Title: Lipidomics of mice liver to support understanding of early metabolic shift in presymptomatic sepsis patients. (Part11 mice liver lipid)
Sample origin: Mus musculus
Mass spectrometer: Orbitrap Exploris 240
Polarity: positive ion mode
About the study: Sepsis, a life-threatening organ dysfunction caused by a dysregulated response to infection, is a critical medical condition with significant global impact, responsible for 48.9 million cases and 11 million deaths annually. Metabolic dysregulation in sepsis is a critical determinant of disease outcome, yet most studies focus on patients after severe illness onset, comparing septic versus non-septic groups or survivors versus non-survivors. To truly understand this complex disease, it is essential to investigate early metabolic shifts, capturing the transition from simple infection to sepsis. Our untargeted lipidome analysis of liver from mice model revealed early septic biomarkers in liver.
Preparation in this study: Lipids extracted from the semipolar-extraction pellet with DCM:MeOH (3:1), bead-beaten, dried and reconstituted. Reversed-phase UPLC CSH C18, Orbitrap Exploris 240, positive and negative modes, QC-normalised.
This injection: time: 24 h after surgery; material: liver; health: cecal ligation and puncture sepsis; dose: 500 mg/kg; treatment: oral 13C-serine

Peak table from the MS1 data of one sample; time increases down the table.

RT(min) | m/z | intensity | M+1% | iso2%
0.62 | 432.383 | 7.4e5 | - | -
0.62 | 383.264 | 5.5e5 | - | -
0.63 | 217.107 | 1.3e6 | - | -
0.63 | 574.285 | 9.3e5 | - | -
0.63 | 358.259 | 7.8e5 | - | -
0.63 | 227.452 | 4.3e5 | - | -
0.64 | 227.447 | 3.1e5 | - | -
0.65 | 309.227 | 8.4e5 | - | -
0.65 | 221.074 | 6.4e5 | - | -
0.66 | 367.269 | 1.4e6 | - | -
0.66 | 219.174 | 1.2e6 | - | -
0.66 | 292.263 | 9.4e5 | - | -
0.66 | 384.296 | 8.6e5 | - | -
0.66 | 375.210 | 7.9e5 | - | -
0.66 | 389.254 | 4.3e5 | 57 | -
0.67 | 474.249 | 2.1e5 | - | -
0.67 | 304.300 | 1.5e5 | - | -
0.68 | 357.215 | 9.2e5 | 41 | -
0.68 | 442.337 | 6.4e5 | - | -
0.68 | 250.178 | 2.4e5 | - | -
0.68 | 220.146 | 2.1e5 | - | -
0.68 | 425.311 | 1.9e5 | - | -
0.68 | 445.970 | 1.6e5 | - | -
0.68 | 526.431 | 1.5e5 | - | -
0.68 | 235.090 | 1.5e5 | - | -
0.68 | 581.380 | 1.4e5 | - | -
0.69 | 228.196 | 4.5e5 | - | -
0.69 | 348.202 | 4.3e5 | - | -
0.69 | 414.285 | 2.4e5 | - | -
0.69 | 571.284 | 2.2e5 | - | -
0.69 | 412.863 | 1.5e5 | - | -
0.69 | 255.944 | 1.2e5 | - | -
0.71 | 668.452 | 1.5e5 | - | -
0.72 | 268.999 | 1.2e6 | - | -
0.74 | 627.385 | 1.2e6 | 42 | -
0.74 | 486.266 | 1.2e6 | - | -
0.74 | 277.107 | 1.0e6 | - | -
0.74 | 219.095 | 7.6e5 | - | -
0.75 | 867.372 | 1.3e6 | - | -
0.75 | 483.249 | 1.3e6 | - | -
0.75 | 279.123 | 1.1e6 | - | -
0.75 | 227.448 | 8.9e5 | - | -
0.75 | 851.398 | 7.5e5 | - | -
0.75 | 483.646 | 6.5e5 | - | -
0.76 | 500.302 | 6.9e5 | - | -
0.76 | 360.363 | 5.5e5 | - | -
0.77 | 996.601 | 6.3e5 | - | -
0.77 | 530.311 | 5.3e5 | - | -
0.77 | 214.918 | 4.1e5 | - | -
0.77 | 208.072 | 3.9e5 | - | -
0.78 | 385.201 | 3.5e5 | - | -
0.78 | 219.712 | 2.8e5 | - | -
0.79 | 295.101 | 2.1e5 | - | -
0.79 | 430.259 | 1.3e5 | - | -
0.80 | 281.111 | 2.0e5 | - | -
0.80 | 429.227 | 2.0e5 | - | -
0.81 | 455.785 | 3.5e5 | 46 | -
0.81 | 910.563 | 2.3e5 | - | -
0.81 | 289.180 | 1.3e5 | - | -
0.82 | 390.219 | 3.5e5 | 23 | -
0.82 | 456.332 | 1.8e5 | - | -
0.84 | 472.306 | 2.3e5 | 32 | -
0.84 | 221.154 | 1.8e5 | - | -
0.84 | 288.290 | 1.3e5 | 23 | -
0.85 | 273.185 | 5.0e5 | 22 | -
0.85 | 253.180 | 2.0e5 | - | -
0.85 | 399.217 | 1.3e5 | - | -
0.86 | 533.284 | 1.4e5 | 43 | -
0.87 | 470.290 | 1.1e6 | 34 | -
0.87 | 414.373 | 4.4e5 | 29 | -
0.87 | 414.228 | 3.7e5 | - | -
0.87 | 442.259 | 1.5e5 | - | -
0.87 | 263.128 | 1.3e5 | - | -
0.87 | 398.204 | 1.2e5 | - | -
0.88 | 337.075 | 6.6e5 | 24 | -
0.88 | 297.082 | 6.0e5 | - | -
0.88 | 640.393 | 5.8e5 | 86 | -
0.88 | 567.364 | 4.7e5 | 33 | -
0.88 | 299.062 | 4.1e5 | - | -
0.88 | 225.043 | 3.1e5 | - | -
0.88 | 353.049 | 2.5e5 | - | -
0.88 | 224.063 | 2.3e5 | - | -
0.88 | 748.541 | 1.8e5 | 42 | -
0.88 | 225.060 | 1.7e5 | - | -
0.88 | 530.348 | 1.7e5 | 43 | -
0.88 | 566.325 | 1.7e5 | - | -
0.88 | 427.265 | 1.4e5 | 65 | -
0.88 | 298.082 | 1.3e5 | - | -
0.88 | 281.051 | 1.3e5 | - | -
0.89 | 506.267 | 1.1e6 | 27 | 29
0.89 | 433.178 | 8.6e5 | 31 | 35
0.89 | 266.150 | 7.4e5 | 19 | -
0.89 | 210.087 | 5.6e5 | 13 | -
0.89 | 542.325 | 4.1e5 | 31 | -
0.89 | 478.236 | 3.3e5 | 26 | 26
0.89 | 704.515 | 2.6e5 | 43 | -
0.89 | 450.204 | 2.5e5 | - | -
0.89 | 430.259 | 1.4e5 | - | -
0.89 | 263.120 | 1.2e5 | - | -
0.90 | 660.490 | 3.2e5 | 35 | -
